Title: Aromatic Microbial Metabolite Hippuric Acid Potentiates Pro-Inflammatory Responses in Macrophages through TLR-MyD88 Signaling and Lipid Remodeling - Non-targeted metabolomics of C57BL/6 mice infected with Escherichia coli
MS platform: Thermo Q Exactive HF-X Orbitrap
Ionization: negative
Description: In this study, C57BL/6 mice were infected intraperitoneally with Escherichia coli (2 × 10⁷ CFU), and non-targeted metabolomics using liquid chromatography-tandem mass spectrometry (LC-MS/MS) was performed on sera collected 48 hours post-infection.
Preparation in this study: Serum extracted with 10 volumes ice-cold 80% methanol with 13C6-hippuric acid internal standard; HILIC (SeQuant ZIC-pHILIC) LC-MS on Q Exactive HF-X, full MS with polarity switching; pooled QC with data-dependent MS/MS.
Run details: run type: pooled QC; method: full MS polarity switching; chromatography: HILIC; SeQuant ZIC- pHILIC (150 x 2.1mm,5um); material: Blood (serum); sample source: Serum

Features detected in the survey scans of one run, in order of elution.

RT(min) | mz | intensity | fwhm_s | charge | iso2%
7.58 | 277.0864 | 4.5e5 | 11 | - | -
7.58 | 270.9461 | 2.7e5 | 8 | - | -
7.60 | 191.0198 | 2.3e6 | 16 | - | -
7.60 | 143.1077 | 1.7e6 | 13 | - | -
7.60 | 211.0014 | 1.3e6 | 8 | - | -
7.60 | 139.9845 | 3.1e5 | 8 | - | -
7.60 | 272.9440 | 2.2e5 | 8 | - | -
7.62 | 165.0406 | 1.8e6 | 8 | - | -
7.62 | 215.0329 | 1.8e6 | 10 | - | -
7.62 | 121.0295 | 1.7e6 | 65 | - | -
7.62 | 168.0777 | 7.2e5 | 10 | 1 | -
7.62 | 124.0152 | 5.1e5 | 5 | - | -
7.62 | 224.9798 | 4.3e5 | 9 | - | -
7.62 | 379.0298 | 3.0e5 | 7 | - | -
7.63 | 138.0196 | 2.6e6 | 12 | - | -
7.63 | 84.0091 | 2.3e6 | 10 | - | -
7.63 | 168.0180 | 1.6e6 | 4 | - | -
7.63 | 76.9700 | 1.3e6 | 4 | - | -
7.63 | 632.1740 | 3.7e5 | 99 | - | -
7.63 | 378.1092 | 3.0e5 | 13 | - | -
7.63 | 333.0691 | 2.2e5 | 7 | - | -
7.65 | 91.0221 | 2.1e6 | 21 | - | -
7.65 | 157.1234 | 2.0e6 | 17 | - | -
7.65 | 101.0608 | 1.3e6 | 12 | 1 | -
7.65 | 167.0166 | 1.0e6 | 6 | - | -
7.65 | 190.0510 | 2.6e5 | 9 | - | -
7.67 | 357.0316 | 2.0e6 | 9 | 1 | -
7.67 | 189.0030 | 5.2e5 | 11 | - | -
7.69 | 93.0346 | 4.2e6 | 21 | - | -
7.69 | 98.9668 | 4.2e6 | 8 | - | -
7.69 | 199.8051 | 3.0e6 | 4 | - | -
7.69 | 138.0196 | 2.8e6 | 12 | - | -
7.69 | 124.0152 | 1.1e6 | 6 | - | -
7.69 | 101.0243 | 1.1e6 | 10 | - | -
7.69 | 257.8193 | 7.9e5 | 6 | - | -
7.69 | 187.1088 | 6.8e5 | 10 | - | -
7.69 | 255.8222 | 6.0e5 | 10 | - | -
7.69 | 166.0134 | 3.8e5 | 13 | - | -
7.69 | 173.0819 | 3.2e5 | 22 | - | -
7.69 | 83.7633 | 3.1e5 | 13 | - | -
7.69 | 202.9978 | 2.6e5 | 18 | - | -
7.69 | 83.7642 | 2.4e5 | 13 | - | -
7.71 | 180.0666 | 9.2e5 | 3 | - | -
7.71 | 359.0986 | 3.4e5 | 10 | - | -
7.73 | 87.0451 | 1.0e6 | 12 | - | -
7.73 | 336.0469 | 8.5e5 | 13 | - | -
7.73 | 167.0276 | 2.4e5 | 11 | - | -
7.75 | 157.1234 | 2.0e6 | 40 | - | -
7.75 | 240.0515 | 9.1e5 | 12 | 1 | -
7.75 | 96.9773 | 6.8e5 | 27 | - | -
7.75 | 245.1143 | 6.8e5 | 10 | 1 | -
7.75 | 167.0263 | 4.5e5 | 13 | - | -
7.75 | 185.0125 | 3.2e5 | 8 | - | -
7.75 | 266.9465 | 2.1e5 | 15 | - | -
7.77 | 222.0984 | 3.1e6 | 11 | 1 | -
7.77 | 215.0329 | 2.4e6 | 11 | 1 | 33
7.77 | 231.1548 | 2.2e6 | 11 | 1 | -
7.77 | 76.9700 | 1.2e6 | 8 | - | -
7.77 | 73.0295 | 7.4e5 | 55 | - | -
7.77 | 165.0194 | 5.5e5 | 16 | 1 | 50
7.77 | 160.0980 | 4.6e5 | 12 | - | -
7.78 | 359.0483 | 9.8e5 | 19 | - | -
7.78 | 377.0589 | 5.2e5 | 18 | - | -
7.80 | 84.0091 | 2.3e6 | 12 | - | -
7.80 | 179.0562 | 1.3e6 | 12 | 1 | -
7.80 | 196.0746 | 3.9e5 | 10 | - | -
7.80 | 152.1199 | 2.7e5 | 9 | - | -
7.80 | 413.0720 | 2.3e5 | 10 | - | -
7.82 | 138.0196 | 2.8e6 | 16 | - | -
7.82 | 121.0295 | 1.8e6 | 87 | - | -
7.82 | 146.0822 | 4.0e5 | 10 | - | -
7.82 | 220.1191 | 2.7e5 | 11 | - | -
7.82 | 205.1310 | 2.1e5 | 11 | - | -
7.84 | 101.0607 | 1.3e6 | 6 | - | -
7.84 | 341.1718 | 4.9e5 | 8 | 1 | -
7.84 | 154.0180 | 4.5e5 | 12 | - | -
7.84 | 246.0573 | 4.5e5 | 9 | - | -
7.84 | 158.1186 | 3.5e5 | 11 | - | -
7.84 | 350.2285 | 2.9e5 | 8 | - | -
7.84 | 154.0370 | 2.5e5 | 12 | - | -
7.86 | 245.0433 | 3.5e6 | 9 | 1 | 2
7.86 | 208.9347 | 2.7e6 | 10 | - | -
7.86 | 174.9567 | 9.6e5 | 18 | - | -
7.86 | 202.0486 | 3.9e5 | 10 | - | -
7.86 | 163.0401 | 3.6e5 | 10 | - | -
7.86 | 238.0253 | 3.1e5 | 8 | - | -
7.86 | 196.0649 | 2.8e5 | 8 | - | -
7.86 | 209.9342 | 2.4e5 | 10 | - | -
7.88 | 87.0088 | 1.5e6 | 16 | - | -
7.88 | 87.0451 | 9.4e5 | 9 | - | -
7.88 | 391.1548 | 8.8e5 | 10 | 1 | 26
7.88 | 383.1227 | 6.1e5 | 8 | 1 | -
7.88 | 354.0321 | 5.2e5 | 10 | - | -
7.88 | 189.0905 | 3.1e5 | 10 | - | -
7.88 | 272.0544 | 2.7e5 | 9 | - | -
7.88 | 159.0775 | 2.6e5 | 9 | - | -
7.90 | 147.0299 | 2.0e6 | 12 | - | -
7.90 | 193.0134 | 1.1e6 | 8 | - | -
7.90 | 195.0105 | 3.4e5 | 9 | - | -
7.90 | 160.0615 | 2.4e5 | 10 | - | -
7.90 | 171.0663 | 2.1e5 | 45 | - | -
7.92 | 196.0543 | 6.9e5 | 3 | - | -
7.93 | 360.0929 | 6.5e5 | 10 | 1 | -
7.93 | 338.1109 | 5.2e5 | 8 | 1 | -
7.93 | 258.9211 | 2.8e5 | 24 | - | -
7.93 | 325.0651 | 2.3e5 | 10 | - | -
7.95 | 129.0193 | 2.1e6 | 12 | - | -
7.95 | 164.0388 | 8.3e5 | 9 | - | -
7.95 | 158.0337 | 3.3e5 | 14 | - | -
7.97 | 114.0308 | 1.6e6 | 14 | - | -
7.97 | 217.0485 | 3.4e5 | 15 | - | -
7.97 | 116.0353 | 2.2e5 | 15 | - | -
7.99 | 191.0198 | 2.8e6 | 16 | - | -
7.99 | 315.0810 | 1.0e6 | 9 | 1 | -
7.99 | 116.9285 | 9.8e5 | 11 | - | -
7.99 | 363.0797 | 7.6e5 | 9 | 1 | -
7.99 | 173.0931 | 5.0e5 | 3 | - | -
8.01 | 337.0630 | 1.5e6 | 9 | 1 | -
8.01 | 76.9701 | 1.2e6 | 34 | - | -
8.01 | 97.0043 | 1.2e6 | 14 | - | -
8.03 | 91.0221 | 2.3e6 | 19 | - | -
8.03 | 377.0023 | 1.9e6 | 12 | 1 | 5
8.03 | 385.1163 | 1.6e6 | 8 | 1 | -
8.03 | 299.0249 | 1.6e6 | 11 | 1 | -
8.03 | 368.1247 | 1.2e6 | 12 | 1 | -
8.03 | 95.9802 | 1.1e6 | 154 | - | -
8.03 | 395.0128 | 5.9e5 | 12 | - | -
8.03 | 399.0955 | 5.5e5 | 8 | 1 | -
8.03 | 285.0618 | 4.5e5 | 10 | 1 | -
8.03 | 298.0285 | 4.1e5 | 14 | - | -
8.03 | 376.0060 | 3.8e5 | 12 | - | -
8.03 | 384.1198 | 3.8e5 | 9 | - | -
8.03 | 548.1514 | 2.8e5 | 9 | - | -
8.03 | 177.0405 | 2.4e5 | 12 | - | -
8.03 | 274.1047 | 2.1e5 | 9 | - | -
8.05 | 143.1077 | 2.1e6 | 26 | - | -
8.05 | 87.0088 | 1.6e6 | 5 | - | -
8.05 | 165.0405 | 1.6e6 | 6 | - | -
8.05 | 363.0232 | 1.4e6 | 11 | 1 | 6
8.05 | 75.0087 | 1.1e6 | 84 | - | -
8.05 | 96.9774 | 7.1e5 | 125 | - | -
8.05 | 336.8986 | 5.6e5 | 24 | - | -
8.05 | 285.0457 | 3.5e5 | 10 | - | -
8.05 | 362.0268 | 3.4e5 | 10 | - | -
8.05 | 454.9798 | 2.9e5 | 12 | - | -
8.05 | 124.0402 | 2.9e5 | 70 | - | -
8.05 | 441.0006 | 2.7e5 | 11 | - | -
8.07 | 102.0560 | 1.8e6 | 16 | 1 | -
8.07 | 101.0608 | 1.3e6 | 20 | 1 | 6
8.07 | 332.1255 | 5.6e5 | 9 | 1 | -
8.07 | 371.1369 | 4.4e5 | 9 | - | -
8.07 | 195.0554 | 2.6e5 | 12 | - | -
8.07 | 254.0156 | 2.5e5 | 23 | - | -
8.07 | 179.0187 | 2.2e5 | 16 | - | -
8.07 | 272.8834 | 2.2e5 | 20 | - | -
8.08 | 116.9285 | 1.1e6 | 6 | - | -
8.10 | 194.9060 | 1.4e6 | 20 | - | -
8.10 | 383.1005 | 3.3e5 | 9 | - | -
8.12 | 172.9580 | 2.6e6 | 9 | - | -
8.12 | 87.0088 | 1.9e6 | 7 | - | -
8.12 | 215.0329 | 6.2e5 | 5 | - | -
8.12 | 232.9248 | 4.1e5 | 23 | - | -
8.12 | 154.9474 | 3.9e5 | 19 | - | -
8.12 | 347.0586 | 2.2e5 | 7 | - | -
8.12 | 416.1427 | 2.1e5 | 29 | - | -
8.14 | 182.0320 | 6.3e5 | 8 | - | -
8.14 | 369.1212 | 4.4e5 | 10 | 1 | -
8.14 | 173.9575 | 2.0e5 | 18 | - | -
8.16 | 308.0990 | 2.6e6 | 10 | 1 | -
8.16 | 87.0452 | 1.0e6 | 45 | - | -
8.18 | 287.0168 | 3.4e5 | 18 | - | -
8.20 | 966.2413 | 2.6e5 | 12 | 3 | -
8.20 | 100.9856 | 2.5e5 | 55 | - | -
8.22 | 138.0197 | 2.6e6 | 8 | - | -
8.22 | 91.0221 | 2.0e6 | 16 | - | -
8.22 | 123.9020 | 4.2e5 | 55 | - | -
8.22 | 167.0576 | 3.5e5 | 45 | - | -
8.22 | 320.0923 | 3.1e5 | 10 | - | -
8.24 | 101.0608 | 1.2e6 | 91 | - | -
8.25 | 179.0562 | 1.8e6 | 10 | - | -
8.25 | 966.3525 | 4.0e5 | 10 | - | -
8.25 | 869.8171 | 2.3e5 | 17 | - | -
8.27 | 966.4641 | 5.2e5 | 8 | 3 | -
8.27 | 966.9091 | 2.6e5 | 14 | - | -
8.27 | 869.9176 | 2.1e5 | 12 | - | -
8.29 | 84.0091 | 2.6e6 | 37 | - | -
8.31 | 85.0295 | 7.3e5 | 28 | - | -
8.31 | 159.0663 | 3.9e5 | 16 | - | -
8.31 | 966.6864 | 3.7e5 | 16 | - | -
8.31 | 869.7168 | 2.4e5 | 10 | - | -
8.33 | 116.9285 | 1.9e6 | 9 | - | -
8.33 | 143.0350 | 1.3e6 | 5 | - | -
8.33 | 438.9849 | 5.5e5 | 10 | 1 | 14
8.33 | 369.1209 | 4.3e5 | 8 | - | -
8.33 | 353.0902 | 3.5e5 | 11 | - | -
8.35 | 191.0199 | 4.1e6 | 22 | - | -
8.35 | 101.0244 | 3.4e6 | 7 | - | -
8.35 | 161.0456 | 3.0e6 | 6 | - | -
8.35 | 360.0113 | 1.0e6 | 9 | - | -
8.35 | 437.0236 | 3.2e5 | 14 | - | -
8.35 | 541.0712 | 2.6e5 | 9 | - | -
8.37 | 174.0170 | 1.6e6 | 15 | 1 | -
8.37 | 267.0725 | 7.3e5 | 9 | - | -
8.37 | 503.2116 | 6.5e5 | 9 | 1 | -
8.37 | 362.0070 | 3.7e5 | 9 | 1 | -
8.37 | 118.9806 | 3.5e5 | 12 | - | -
8.39 | 87.0088 | 3.6e6 | 10 | - | -
8.39 | 124.0073 | 3.5e6 | 3 | - | -
8.39 | 245.0127 | 1.8e6 | 10 | 1 | -
8.39 | 427.1268 | 4.3e5 | 9 | 1 | -
8.41 | 129.0193 | 2.9e6 | 37 | - | -
8.41 | 118.0510 | 2.4e6 | 3 | - | -
8.41 | 463.0939 | 1.6e6 | 9 | 1 | 5
8.41 | 275.0234 | 1.6e6 | 11 | 1 | -
8.41 | 242.0520 | 1.4e6 | 38 | - | -
8.41 | 416.1792 | 1.1e6 | 9 | 1 | -
8.41 | 282.0337 | 9.5e5 | 10 | - | -
8.41 | 521.0992 | 8.3e5 | 15 | 1 | -
8.41 | 278.9815 | 7.3e5 | 40 | 1 | 16
8.41 | 310.1024 | 6.4e5 | 8 | - | -
8.41 | 462.0976 | 4.6e5 | 9 | - | -
8.41 | 153.0169 | 4.6e5 | 14 | - | -
8.41 | 221.0103 | 3.9e5 | 6 | - | -
8.41 | 188.0929 | 3.3e5 | 15 | - | -
8.41 | 417.1888 | 3.2e5 | 20 | - | -
8.41 | 227.1040 | 3.0e5 | 14 | - | -
8.41 | 132.0666 | 2.7e5 | 9 | - | -
8.41 | 349.1621 | 2.6e5 | 12 | - | -
8.41 | 520.1030 | 2.4e5 | 18 | - | -
8.41 | 275.0541 | 2.3e5 | 15 | - | -
8.41 | 284.0295 | 2.2e5 | 11 | - | -
8.41 | 363.0746 | 2.1e5 | 10 | - | -
8.41 | 135.0451 | 2.1e5 | 212 | - | -
8.41 | 237.0618 | 2.1e5 | 13 | - | -
8.42 | 425.1114 | 3.3e6 | 17 | 1 | 4
8.42 | 116.9285 | 2.9e6 | 6 | - | -
8.42 | 174.9567 | 2.4e6 | 19 | - | -
8.42 | 91.0221 | 2.0e6 | 4 | 1 | -
8.42 | 445.0832 | 1.1e6 | 11 | 1 | -
8.42 | 273.0077 | 1.0e6 | 10 | 1 | -
8.42 | 91.7775 | 5.8e5 | 13 | - | -
8.42 | 91.7784 | 4.7e5 | 12 | - | -
8.42 | 444.0869 | 3.3e5 | 10 | - | -
8.42 | 265.1481 | 2.8e5 | 47 | - | -
8.42 | 307.0844 | 2.5e5 | 9 | - | -
8.44 | 143.0349 | 4.0e6 | 9 | - | -
8.44 | 546.1734 | 1.3e6 | 12 | - | -
8.44 | 76.9701 | 1.1e6 | 10 | - | -
8.44 | 424.1151 | 8.5e5 | 17 | 1 | 60
8.44 | 141.0170 | 7.5e5 | 15 | - | -
8.44 | 193.0354 | 6.3e5 | 13 | - | -
8.44 | 401.0761 | 5.1e5 | 9 | - | -
8.44 | 390.1445 | 4.7e5 | 15 | - | -
8.44 | 595.7725 | 4.6e5 | 8 | 2 | -
8.44 | 385.1165 | 3.4e5 | 10 | - | -
8.46 | 119.0349 | 3.9e6 | 12 | - | -
8.46 | 79.9574 | 1.8e6 | 4 | - | -
8.46 | 172.9009 | 3.3e5 | 12 | - | -
8.46 | 277.0332 | 3.1e5 | 12 | - | -
8.48 | 87.0088 | 3.6e6 | 19 | - | -
8.48 | 93.0346 | 3.6e6 | 9 | - | -
8.48 | 138.0196 | 2.8e6 | 30 | - | -
8.48 | 239.1151 | 2.8e6 | 7 | 1 | -
8.48 | 303.1249 | 6.1e5 | 10 | - | -
8.48 | 205.0354 | 5.1e5 | 11 | - | -
8.48 | 514.1023 | 3.2e5 | 4 | - | -
8.48 | 419.1790 | 3.1e5 | 7 | - | -
8.48 | 123.9954 | 2.6e5 | 4 | - | -
8.48 | 218.0106 | 2.6e5 | 19 | - | -
8.48 | 281.0274 | 2.1e5 | 9 | - | -
8.48 | 74.0247 | 2.1e5 | 10 | - | -
8.50 | 335.0956 | 1.0e6 | 12 | - | -
8.50 | 382.0484 | 7.3e5 | 21 | - | -
8.50 | 206.0106 | 4.9e5 | 12 | - | -
8.52 | 271.0042 | 3.1e6 | 9 | 1 | 8
8.52 | 123.0616 | 1.1e6 | 13 | - | -
8.52 | 299.0539 | 5.0e5 | 10 | - | -
8.54 | 177.0405 | 2.3e5 | 10 | - | -
8.54 | 286.9782 | 2.2e5 | 17 | - | -
8.55 | 126.0114 | 3.0e6 | 7 | - | -
8.57 | 124.0182 | 1.5e6 | 4 | - | -
8.57 | 123.9953 | 1.1e6 | 3 | - | -
8.57 | 220.1470 | 6.8e5 | 419 | - | -
8.57 | 123.9911 | 3.7e5 | 8 | - | -
8.57 | 123.9866 | 3.3e5 | 15 | - | -
8.57 | 306.1003 | 3.3e5 | 11 | - | -
8.57 | 429.9565 | 2.5e5 | 8 | - | -
8.57 | 521.0338 | 2.5e5 | 13 | - | -
8.59 | 499.0521 | 1.8e6 | 10 | 1 | 21
8.59 | 124.0030 | 1.2e6 | 9 | - | -
8.59 | 749.0824 | 7.1e5 | 10 | - | -
8.59 | 81.9531 | 6.6e5 | 7 | - | -
8.59 | 80.9652 | 3.6e5 | 30 | - | -
8.59 | 626.0628 | 2.4e5 | 11 | - | -
8.59 | 188.0566 | 2.1e5 | 10 | - | -
8.61 | 76.9701 | 1.0e6 | 32 | - | -
8.61 | 624.0672 | 8.6e5 | 11 | - | -
8.61 | 874.0970 | 5.6e5 | 8 | - | -
8.61 | 123.6063 | 5.5e5 | 15 | - | -
8.61 | 124.4104 | 5.5e5 | 15 | - | -
8.61 | 106.9808 | 4.1e5 | 17 | - | -
8.61 | 751.0782 | 2.4e5 | 8 | - | -
8.63 | 119.0349 | 3.8e6 | 3 | - | -
8.63 | 226.0487 | 5.3e5 | 9 | - | -
8.63 | 250.0217 | 2.6e5 | 7 | - | -
8.65 | 102.0277 | 4.7e5 | 28 | - | -
8.67 | 171.0064 | 3.1e6 | 9 | - | -
8.67 | 318.0961 | 2.6e6 | 10 | 1 | -
8.67 | 85.0295 | 2.5e6 | 22 | - | -
8.67 | 256.0957 | 2.0e6 | 10 | 1 | -
8.67 | 197.0220 | 1.4e6 | 9 | - | -
8.67 | 117.0193 | 8.0e5 | 44 | - | -
8.67 | 76.0186 | 3.5e5 | 16 | - | -
8.67 | 76.0193 | 2.7e5 | 16 | - | -
8.67 | 189.0769 | 2.6e5 | 43 | - | -
8.67 | 196.0286 | 2.2e5 | 7 | - | -
8.67 | 305.0700 | 2.0e5 | 19 | - | -
8.69 | 381.1105 | 3.2e6 | 11 | 1 | -
8.69 | 242.0801 | 2.3e6 | 10 | 1 | -
8.69 | 111.9472 | 2.0e6 | 17 | - | -
8.69 | 436.1592 | 6.1e5 | 9 | - | -
8.69 | 605.1753 | 3.9e5 | 34 | 1 | -
8.69 | 506.1251 | 2.9e5 | 10 | - | -
8.69 | 491.1241 | 2.8e5 | 11 | - | -
8.69 | 631.1404 | 2.2e5 | 8 | - | -
8.70 | 125.0044 | 2.2e6 | 13 | - | -
8.70 | 328.1170 | 7.8e5 | 9 | - | -
8.70 | 492.1206 | 7.2e5 | 19 | - | -
8.70 | 246.0984 | 3.2e5 | 10 | - | -
8.70 | 97.0294 | 3.0e5 | 12 | - | -
8.70 | 316.1168 | 2.7e5 | 12 | - | -
8.72 | 225.0617 | 3.2e5 | 15 | - | -
8.72 | 205.1598 | 2.3e5 | 65 | - | -
8.72 | 245.0127 | 2.2e5 | 10 | - | -
8.72 | 179.0514 | 2.0e5 | 9 | - | -
8.74 | 130.0508 | 2.3e6 | 7 | - | -
8.74 | 72.9931 | 1.9e6 | 29 | - | -
8.74 | 157.1234 | 1.7e6 | 26 | - | -
8.74 | 112.0166 | 9.1e5 | 28 | - | -
8.74 | 353.0962 | 6.5e5 | 8 | - | -
8.74 | 285.0165 | 2.1e5 | 12 | - | -
8.76 | 95.0138 | 1.6e6 | 29 | - | -
8.76 | 149.0455 | 1.3e6 | 29 | 1 | -
8.76 | 107.0350 | 4.0e5 | 26 | - | -
8.76 | 125.0134 | 3.4e5 | 4 | - | -
8.76 | 554.1586 | 2.3e5 | 19 | - | -
8.78 | 85.0295 | 3.0e6 | 8 | - | -
8.78 | 143.1077 | 1.9e6 | 27 | - | -
8.78 | 277.0589 | 1.0e6 | 10 | - | -
8.78 | 125.0242 | 7.0e5 | 32 | - | -
8.78 | 98.0069 | 5.8e5 | 6 | - | -
8.78 | 387.1653 | 5.1e5 | 7 | - | -
8.78 | 307.1148 | 4.4e5 | 9 | - | -
8.78 | 299.0984 | 2.1e5 | 12 | - | -
8.78 | 408.1449 | 2.0e5 | 9 | - | -
8.80 | 125.0177 | 4.1e6 | 9 | 1 | 5
8.80 | 147.0299 | 4.0e6 | 15 | - | -
8.80 | 131.0349 | 2.5e6 | 27 | - | -
8.80 | 202.0722 | 2.2e6 | 9 | 1 | -
8.80 | 228.0814 | 1.1e6 | 9 | 1 | -
8.80 | 99.0087 | 7.6e5 | 34 | - | -
8.80 | 83.0139 | 5.2e5 | 21 | - | -
8.82 | 254.9818 | 3.4e6 | 4 | - | -
8.82 | 268.1041 | 4.5e5 | 9 | - | -
8.82 | 92.0475 | 4.0e5 | 11 | - | -
8.82 | 224.0654 | 2.5e5 | 12 | - | -
8.82 | 118.9806 | 2.4e5 | 13 | - | -
8.82 | 384.1040 | 2.2e5 | 26 | - | -
8.83 | 267.0723 | 8.2e5 | 10 | - | -
8.83 | 382.1041 | 3.9e5 | 13 | - | -
8.83 | 367.1184 | 3.6e5 | 6 | - | -
8.83 | 307.0845 | 2.9e5 | 11 | - | -
8.83 | 401.0760 | 2.4e5 | 9 | - | -
8.83 | 131.0591 | 2.4e5 | 10 | - | -
8.85 | 546.1733 | 1.5e6 | 15 | - | -
8.85 | 112.0516 | 9.6e5 | 11 | - | -
8.85 | 261.1319 | 5.1e5 | 9 | - | -
8.85 | 392.2014 | 3.8e5 | 9 | - | -
8.85 | 205.0526 | 2.6e5 | 25 | - | -
8.87 | 283.1138 | 3.2e6 | 10 | 1 | -
8.87 | 174.9567 | 2.1e6 | 6 | - | -
8.87 | 383.1006 | 1.4e6 | 17 | - | -
8.87 | 108.0124 | 1.4e6 | 4 | - | -
8.87 | 309.1095 | 1.2e6 | 8 | - | -
8.87 | 341.1502 | 8.6e5 | 11 | 1 | -
8.87 | 555.1549 | 4.3e5 | 17 | 1 | -
8.87 | 444.0867 | 3.6e5 | 10 | - | -
8.87 | 152.0441 | 2.7e5 | 12 | - | -
8.87 | 259.0572 | 2.6e5 | 9 | - | -
8.87 | 299.0878 | 2.0e5 | 11 | - | -
8.89 | 93.0346 | 3.4e6 | 11 | - | -
8.89 | 84.0091 | 2.9e6 | 21 | - | -
8.89 | 283.0300 | 2.8e6 | 10 | 1 | 3
8.89 | 138.0196 | 2.5e6 | 10 | - | -
8.89 | 445.0831 | 1.3e6 | 10 | 1 | -
8.89 | 282.0337 | 6.6e5 | 8 | - | -
8.89 | 463.0939 | 4.9e5 | 11 | - | -
8.89 | 169.0983 | 4.8e5 | 17 | - | -
8.89 | 379.0693 | 4.4e5 | 10 | - | -
8.89 | 212.0654 | 4.2e5 | 13 | - | -
